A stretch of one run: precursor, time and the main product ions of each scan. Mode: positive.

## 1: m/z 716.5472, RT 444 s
strong (>30%): 89.0596 133.0845 178.1141 184.0735 232.1293 497.5371 529.3398 573.2964 713.4540 716.5405

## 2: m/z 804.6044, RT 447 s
strong (>30%): 177.1094 804.5998
medium (5-30%): 133.0870 161.1173 184.0717 437.2616 467.3171 480.2200 591.3578 787.7468

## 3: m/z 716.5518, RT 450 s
strong (>30%): 716.5535
medium (5-30%): 99.0442 111.0505 133.0873 161.1148 177.1139 184.0732 197.2268 213.1121 293.2230

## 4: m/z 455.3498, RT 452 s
strong (>30%): 133.0839 195.1181 214.1957 239.1456 275.2704 319.2241 348.7090 357.6941 395.3359 440.3511

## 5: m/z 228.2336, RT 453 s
strong (>30%): 149.0627 158.9669 209.1603 210.1505 228.2343
medium (5-30%): 164.8402 170.1503

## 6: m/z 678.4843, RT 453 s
strong (>30%): 135.1259 140.0741 155.1081 191.1096 245.1398 362.7083 411.2589 428.3634 432.4235 470.7695

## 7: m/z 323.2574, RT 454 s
strong (>30%): 97.1010 123.0786 155.1032 209.0885 213.2077 239.2032 318.3971 320.2123 323.2530
medium (5-30%): 151.1061

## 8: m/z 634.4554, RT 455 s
strong (>30%): 221.1526 257.0463 283.2599 350.2031 429.3535 433.3087 601.4555 631.4359 632.4199 634.4480

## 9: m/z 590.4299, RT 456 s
strong (>30%): 99.0421 121.0666 137.0973 198.0951 261.1774 356.2894 413.2933 511.0545 526.2570 590.4334

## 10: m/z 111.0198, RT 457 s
strong (>30%): 88.0039 92.9425 95.9817 97.1009 99.0124

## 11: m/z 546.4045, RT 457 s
strong (>30%): 546.4055
medium (5-30%): 113.1001 131.0825 173.1402 186.1406 189.0841 190.0722 235.1557 402.2340 541.2934

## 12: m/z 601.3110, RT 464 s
strong (>30%): 315.0952 601.3113
medium (5-30%): 179.0647 262.9895 427.3571 499.2400 527.2337 545.2449 546.2497 598.5057

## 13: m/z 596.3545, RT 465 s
strong (>30%): 180.9894 183.1020 199.1121 209.1173 263.0003 367.2622 495.3448 505.2500 579.3218 580.3273

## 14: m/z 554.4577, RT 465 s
strong (>30%): 119.0844 149.0944 161.1172 191.1125 213.1265 227.1318 291.2043 363.2563 537.4311 554.4622

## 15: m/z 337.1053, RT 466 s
strong (>30%): 125.0982 158.9494 208.9650 321.3625 337.1051
medium (5-30%): 171.1372 291.1975 301.2737
weak (<5%): 242.8636

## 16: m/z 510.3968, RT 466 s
strong (>30%): 103.0769 135.0497 143.1067 147.1154 188.1096 207.0926 256.2056 466.3865 505.2828 510.4012

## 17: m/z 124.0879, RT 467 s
strong (>30%): 91.0264 124.0877

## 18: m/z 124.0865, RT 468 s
strong (>30%): 124.0310 124.0873
medium (5-30%): 123.2131 124.1993 124.3921

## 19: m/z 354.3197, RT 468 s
strong (>30%): 77.0043 81.0671 101.0404 117.0796 145.1064 147.1201 158.9845 199.1093 233.1693 349.3181

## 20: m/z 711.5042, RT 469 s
strong (>30%): 89.0586 133.0854 155.0958 221.1417 283.2625 338.2205 665.4687 705.4698 709.4376 711.4995

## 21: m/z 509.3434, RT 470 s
strong (>30%): 89.0590 133.0863 153.0895 177.1709 283.2565 507.3269 509.3414
medium (5-30%): 323.2611 449.2859 449.3365

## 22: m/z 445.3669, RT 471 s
strong (>30%): 210.1160 427.3590 428.3636 429.3777 443.3456 445.3620
medium (5-30%): 102.0702 231.1370 293.2228 343.1335

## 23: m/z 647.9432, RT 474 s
strong (>30%): 133.0845 156.9807 247.0578 395.2255 402.2203 441.3314 481.2486 611.4116 645.4562 647.9362

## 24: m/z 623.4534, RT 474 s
strong (>30%): 111.1167 133.0844 144.0763 164.1137 166.0933 210.1185 273.2788 380.2365 621.4118 623.4446

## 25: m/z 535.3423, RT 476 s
strong (>30%): 97.1010 113.1319 121.0973 133.0870 141.1656 298.0869 299.0638 309.2377 353.3014 382.2665

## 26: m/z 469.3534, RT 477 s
strong (>30%): 469.3527
medium (5-30%): 95.0996 96.0890 175.0999 191.1373 223.1439 245.2271 261.2611 327.2589 450.3892

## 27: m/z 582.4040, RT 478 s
strong (>30%): 133.0860 179.1452 271.0225 289.1793 331.2375 573.3873 579.3825 579.4304 580.3948 582.4084

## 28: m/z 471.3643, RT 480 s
strong (>30%): 471.3647
medium (5-30%): 127.0377 129.0532 135.0818 135.1188 160.0237 363.2306 453.2718 453.3353 469.3446

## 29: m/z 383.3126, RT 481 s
strong (>30%): 383.3145
medium (5-30%): 79.0553 80.0215 127.0400 132.9944 161.0313 218.8319 257.2341 338.3925 381.2989

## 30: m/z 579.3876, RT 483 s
strong (>30%): 579.3837
medium (5-30%): 151.1061 166.0933 171.1034 246.1274 267.1548 285.2173 315.2162 545.3356 577.4119

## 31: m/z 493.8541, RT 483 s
strong (>30%): 133.0840 134.0881 163.1092 189.1170 232.1324 307.1158 313.3343 373.7096 487.2899 491.3575

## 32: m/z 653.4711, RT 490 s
strong (>30%): 117.0911 136.0717 141.1303 204.1112 243.1552 279.2130 327.1655 386.2416 651.4330 651.4624

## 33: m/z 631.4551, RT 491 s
strong (>30%): 93.0678 121.1040 199.1459 397.3442 425.3447 443.3476
medium (5-30%): 97.9295 157.0978 379.3329 381.3582

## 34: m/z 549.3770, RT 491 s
strong (>30%): 138.9073 153.0724 214.1610 295.1632 315.2941 325.2732 331.2159 376.3908 377.3928 549.3728

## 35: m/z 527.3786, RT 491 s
strong (>30%): 123.1169 175.1484 187.1502 227.1303 228.1848 269.2304 329.2507 407.3383 467.3492 509.3831

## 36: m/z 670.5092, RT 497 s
strong (>30%): 117.0217 117.0926 186.1273 215.1441 227.1378 244.1728 377.2421 653.4956 667.4654 670.5076

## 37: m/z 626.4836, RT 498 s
strong (>30%): 97.0991 133.0904 196.1248 199.1122 251.1712 266.1842 317.1830 373.2640 624.4158 626.4868

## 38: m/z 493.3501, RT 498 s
strong (>30%): 453.3290 493.3484
medium (5-30%): 199.1318 239.2402 343.2994 344.2541 366.1735 412.3646 449.3788 454.3379

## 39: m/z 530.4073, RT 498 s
strong (>30%): 147.1227 162.0978 179.1052 199.0673 204.1878 239.9510 245.1679 302.2856 327.2840 360.3311

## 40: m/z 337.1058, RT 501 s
strong (>30%): 149.1381 168.0951 202.7755 337.1035
medium (5-30%): 128.1044 195.0488 225.9200 256.9157 263.1151 278.1376

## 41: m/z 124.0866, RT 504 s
strong (>30%): 124.0863
medium (5-30%): 123.0947

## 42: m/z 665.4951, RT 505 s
strong (>30%): 663.4637 665.4873
medium (5-30%): 174.1067 179.1076 211.0937 411.2787 423.2946 645.4917 662.4606 663.7766

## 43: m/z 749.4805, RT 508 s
strong (>30%): 749.4831
medium (5-30%): 99.0817 115.1142 253.7455 267.1188 344.9257 458.0977 484.3734 711.4883 747.4706

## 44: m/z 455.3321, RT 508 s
strong (>30%): 139.0409 233.1877 455.3379
medium (5-30%): 81.0707 191.1868 251.1618 417.9543 425.9088 427.3541 453.3319

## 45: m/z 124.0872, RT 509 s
strong (>30%): 124.0867
medium (5-30%): 123.0956 124.0353

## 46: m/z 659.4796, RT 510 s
strong (>30%): 124.0817 133.0851 171.1017 177.1111 203.1803 421.8357 650.9663 653.4326 657.5143 659.4754

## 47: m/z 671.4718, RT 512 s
strong (>30%): 227.1302 228.1384 246.1399 313.2773 317.1994 397.2195 415.2291 465.3488 639.4675 653.4621

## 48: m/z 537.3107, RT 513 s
strong (>30%): 103.0729 117.0948 126.0294 199.1291 240.8789 281.0163 282.2846 520.5049 535.3951 537.3091

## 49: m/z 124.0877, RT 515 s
strong (>30%): 124.0869
medium (5-30%): 100.8068

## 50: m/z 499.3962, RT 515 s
strong (>30%): 109.1003 499.3972
medium (5-30%): 95.0860 143.1067 144.1025 226.9581 284.8146 312.2550 467.3794 492.3716

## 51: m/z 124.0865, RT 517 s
strong (>30%): 124.0870
medium (5-30%): 123.0919 124.1174

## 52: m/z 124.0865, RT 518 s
strong (>30%): 124.0878
medium (5-30%): 123.0881 124.5076

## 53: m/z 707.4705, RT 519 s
strong (>30%): 211.0960 705.4960 707.4735
medium (5-30%): 137.1394 175.0737 242.1952 284.2683 327.2052 495.2923 703.5115

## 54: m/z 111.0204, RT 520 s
strong (>30%): 79.0006 97.0103 98.0062 98.9057 100.0001 100.0160 106.0140 107.0152 111.0232
medium (5-30%): 109.0173

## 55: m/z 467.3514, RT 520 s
strong (>30%): 467.3558
medium (5-30%): 165.1136 177.1075 239.1449 243.0868 254.0845 263.9898 306.0230 407.3861 411.3520

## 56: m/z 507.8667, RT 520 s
strong (>30%): 373.2054 467.3491 497.3730 499.3622
medium (5-30%): 89.0608 133.0863 188.1003 320.1806 433.5077 468.3587

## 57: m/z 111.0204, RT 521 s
strong (>30%): 109.0214
medium (5-30%): 100.0159

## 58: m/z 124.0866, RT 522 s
strong (>30%): 124.0870
medium (5-30%): 83.0570

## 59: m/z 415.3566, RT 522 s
strong (>30%): 413.2660
medium (5-30%): 173.1298 189.0192 301.1443 396.4171 415.3544
weak (<5%): 142.8666 172.0069 307.9420 366.4092

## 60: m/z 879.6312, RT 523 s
strong (>30%): 233.1147 489.3535 491.3653
medium (5-30%): 234.1142 413.2744 487.3367 490.3570 493.3633 523.8750 757.4895

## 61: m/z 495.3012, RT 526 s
strong (>30%): 144.1525 363.2006 412.7397 495.3048
medium (5-30%): 88.9951 117.0947 194.1335 438.2386 453.3654 477.3442

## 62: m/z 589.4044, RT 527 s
strong (>30%): 589.4090
medium (5-30%): 99.0817 121.0601 281.0627 285.2878 308.1898 333.1714 586.4321 587.3818 587.4280

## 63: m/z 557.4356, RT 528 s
strong (>30%): 557.4414
medium (5-30%): 159.1173 201.1340 209.1229 251.1994 317.1779 377.1838 525.3998 554.4357 555.3907

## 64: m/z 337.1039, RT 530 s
strong (>30%): 337.1032
medium (5-30%): 99.0421 124.0309 128.1021 145.1016 201.0043 258.7158 308.8985 321.3086

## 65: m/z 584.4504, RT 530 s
strong (>30%): 265.1827 271.2121 293.1765 362.1888 550.4153 581.9056 582.3973 582.4152 582.4692 582.9201

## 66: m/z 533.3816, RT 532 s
strong (>30%): 533.3817
medium (5-30%): 531.3810
weak (<5%): 97.1030 116.9830 143.1234 149.1357 161.0190 172.1192 471.5080 513.3811

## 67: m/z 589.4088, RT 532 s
strong (>30%): 333.1662 589.4072
medium (5-30%): 125.0783 165.1059 184.0529 326.3030 333.2523 451.3322 586.4466 587.3998

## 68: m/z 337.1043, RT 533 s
strong (>30%): 337.1067
medium (5-30%): 157.1003 185.0224 191.9848 193.1296 254.1479 268.2609 303.1539 331.2231 335.2222

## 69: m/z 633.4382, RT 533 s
strong (>30%): 177.1116 251.2438 411.3672 427.3531 428.3592 448.3892 473.2708 583.1827 631.4380 633.4358

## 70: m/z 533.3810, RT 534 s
strong (>30%): 533.3793
medium (5-30%): 120.8764 137.0601 217.0888 254.1478 277.1471 291.1907 364.6533 480.8560 531.8708

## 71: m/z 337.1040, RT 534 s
strong (>30%): 84.0255 158.0609 161.1349 226.9520 227.0239 256.2633 267.1158 337.1048
medium (5-30%): 298.2997 303.3025

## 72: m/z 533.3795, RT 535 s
strong (>30%): 533.3830
weak (<5%): 127.1029 155.1082 219.0969 315.2798 432.3370 469.3734 473.4004 495.3960 531.3727

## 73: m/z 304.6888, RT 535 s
strong (>30%): 113.0613 116.9719 139.9913 141.9814 145.1041 171.9754 208.1324 292.6785 293.1825 293.6838

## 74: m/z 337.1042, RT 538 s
strong (>30%): 182.0571 185.0169 198.1763 215.8779 287.8488 321.1700 335.1418 337.1038
medium (5-30%): 296.3356 321.3197

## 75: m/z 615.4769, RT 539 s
strong (>30%): 615.4780
medium (5-30%): 101.0224 167.1042 190.1683 267.2751 275.1697 333.1762 359.1809 361.1901 612.4740

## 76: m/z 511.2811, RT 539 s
strong (>30%): 142.9378 511.2776
medium (5-30%): 160.8523 193.1211 215.0052 465.3890 469.3790 470.3641 471.1060 509.3723

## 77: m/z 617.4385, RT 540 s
strong (>30%): 615.4779 617.4353
medium (5-30%): 175.1129 181.1943 261.1419 361.1971 425.3792 562.2028 614.4739 615.4268

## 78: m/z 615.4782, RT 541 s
strong (>30%): 411.3616 615.4789
medium (5-30%): 96.0869 153.0968 181.0926 287.2688 308.7762 317.0965 412.3653 596.1820

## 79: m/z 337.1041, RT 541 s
strong (>30%): 337.1060
medium (5-30%): 101.0644 152.0998 196.0773 199.0222 216.1495 256.0782 295.0604 320.3652 321.2910

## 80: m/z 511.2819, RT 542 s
strong (>30%): 142.9389
medium (5-30%): 133.0886 144.9359 160.9472 239.2432 322.2504 441.4157 473.3484 509.3549 511.2855

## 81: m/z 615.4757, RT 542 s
strong (>30%): 615.4777
medium (5-30%): 384.3604 386.8080 411.3654 573.4299 579.4485 611.9279 613.4113 613.4275 613.4454

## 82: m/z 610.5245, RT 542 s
strong (>30%): 177.1656 239.7570 243.8622 277.1835 313.1971 329.2974 369.3476 370.3545 608.4269 608.9412

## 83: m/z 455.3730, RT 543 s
strong (>30%): 97.0629 113.1383 125.0581 137.1346 143.0715 307.2552 393.2781 437.3627 453.3338 455.3705

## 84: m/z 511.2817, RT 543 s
strong (>30%): 142.9390 511.2819
medium (5-30%): 87.0794 89.0627 144.9363 160.9543 211.1362 327.2117 470.3210 470.3747

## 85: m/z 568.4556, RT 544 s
strong (>30%): 151.1115 157.0826 164.9240 167.1074 183.0992 277.1788 295.1949 296.1956 395.3695 411.3619

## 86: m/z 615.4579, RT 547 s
strong (>30%): 145.1007 151.1475 167.1426 207.0940 293.1749 424.3597 583.5131 597.4639 613.5038 613.5535

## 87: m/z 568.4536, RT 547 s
strong (>30%): 83.0497 157.1000 164.9206 167.1067 183.1045 195.1018 200.9000 207.0982 295.1938 566.3914

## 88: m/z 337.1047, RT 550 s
strong (>30%): 143.1090 337.1072
medium (5-30%): 101.0903 149.1307 277.1404 298.1039 331.1830 335.1490 335.1846 335.3055

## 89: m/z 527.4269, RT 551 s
strong (>30%): 142.9404 193.1230 525.4163 527.4295
medium (5-30%): 117.0904 147.1202 163.1219 213.1091 216.0765 283.1797

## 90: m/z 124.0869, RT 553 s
strong (>30%): 124.0862
medium (5-30%): 123.0908 123.9652 124.0355

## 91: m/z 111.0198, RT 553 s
strong (>30%): 97.9531

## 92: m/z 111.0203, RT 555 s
strong (>30%): 97.0071

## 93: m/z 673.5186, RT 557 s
strong (>30%): 411.3576 412.3634 671.5215 673.5220
medium (5-30%): 168.0412 209.1204 222.1504 234.0844 573.4022 671.6018

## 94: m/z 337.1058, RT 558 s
strong (>30%): 87.9761 292.0328 329.1496 335.2232 337.1048
medium (5-30%): 185.8887 190.9944 275.3102 335.1821

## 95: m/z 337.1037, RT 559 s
strong (>30%): 190.9029 337.1044
medium (5-30%): 95.0880 199.1010 200.8637 219.1823 267.1517 299.2483 303.2992 335.2039

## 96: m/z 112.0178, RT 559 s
strong (>30%): 99.5116 100.3622 107.0132 108.5175 109.0173 109.5327
medium (5-30%): 108.7455 109.5131

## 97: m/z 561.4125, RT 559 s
strong (>30%): 216.9337 251.1240 302.1854 312.1672 489.5219 558.4343 558.5846 559.3835 559.5250 561.4117

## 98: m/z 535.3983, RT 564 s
strong (>30%): 152.1540 168.0360 185.1064 246.8612 255.2299 260.8502 533.3318 533.4374 533.5477 535.3947

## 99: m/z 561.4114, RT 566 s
strong (>30%): 561.4114
medium (5-30%): 125.1115 262.2547 324.2912 544.5036
weak (<5%): 98.9827 211.1199 245.2362 385.9247 559.4044

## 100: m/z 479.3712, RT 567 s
strong (>30%): 479.3697
medium (5-30%): 157.9187 159.1050 203.9011 239.1543 302.8330 427.3872 432.9079 477.0410 477.1669

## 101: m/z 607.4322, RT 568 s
strong (>30%): 97.0600 211.1479 267.1031 309.2554 545.7064 571.4390 600.3889 605.0498 605.4379 607.4362

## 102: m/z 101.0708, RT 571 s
strong (>30%): 88.9970 101.0709

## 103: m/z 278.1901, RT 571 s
strong (>30%): 105.0683 278.1927
medium (5-30%): 117.0702 218.1648 221.8832 233.1228 233.1346 233.9043 234.1324 244.1663

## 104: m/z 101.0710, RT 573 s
strong (>30%): 101.0722

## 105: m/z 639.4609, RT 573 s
strong (>30%): 135.1191 254.1764 505.4023 574.5282 604.4971 629.9407 636.5510 637.4576 637.5285 639.4555

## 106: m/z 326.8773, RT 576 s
strong (>30%): 90.9753 158.9673 248.9083 261.8981 262.8995 263.9062 279.9046 280.9033
medium (5-30%): 190.0178 263.8836

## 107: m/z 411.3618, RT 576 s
strong (>30%): 115.1135 271.1505 409.3850 411.3655
medium (5-30%): 90.9749 107.0483 235.2416 265.2837 396.4390 407.7037

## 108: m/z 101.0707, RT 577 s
strong (>30%): 101.0685

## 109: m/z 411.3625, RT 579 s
strong (>30%): 411.3631
medium (5-30%): 90.9772 95.0842 163.1466 189.0106 199.1544 268.1210 297.2503 299.2862 332.3929

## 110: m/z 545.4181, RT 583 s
strong (>30%): 233.1148 543.4182 545.4201
medium (5-30%): 233.1787 234.1196 250.2554 251.1263 263.1572 331.1509 489.1571

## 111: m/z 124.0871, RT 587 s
strong (>30%): 124.0869
medium (5-30%): 83.8962

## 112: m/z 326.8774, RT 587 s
strong (>30%): 90.9779 148.0114 158.9656 190.8983 216.9161 216.9395 263.0378 284.9069 295.6927 325.3126

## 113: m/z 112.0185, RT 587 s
strong (>30%): 88.0041 101.0065 106.0099 109.0214 110.0200

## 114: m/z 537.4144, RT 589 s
strong (>30%): 537.4105
medium (5-30%): 125.1361 141.0901 199.1431 206.1127 282.2722 293.1652 295.9014 332.9077 535.4706

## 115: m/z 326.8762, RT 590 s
strong (>30%): 90.9773 158.9640 190.8997 243.9030 261.8930
medium (5-30%): 165.0933 210.8865 228.8943 242.1520 263.8988

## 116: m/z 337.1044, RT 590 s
strong (>30%): 190.8985 337.1057
medium (5-30%): 80.9492 151.0929 158.8119 168.0387 191.8996 219.2121 226.9495 236.0045

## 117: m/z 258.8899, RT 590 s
strong (>30%): 90.9774 190.0179 195.1435 208.9107 216.9281 257.1296 258.8923

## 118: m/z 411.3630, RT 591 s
strong (>30%): 411.3630
medium (5-30%): 90.9753 136.0728 157.1027 189.0132 216.9220 226.9521 305.2792 312.1075 352.8047

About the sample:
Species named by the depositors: Homo sapiens
MS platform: maXis
Preparation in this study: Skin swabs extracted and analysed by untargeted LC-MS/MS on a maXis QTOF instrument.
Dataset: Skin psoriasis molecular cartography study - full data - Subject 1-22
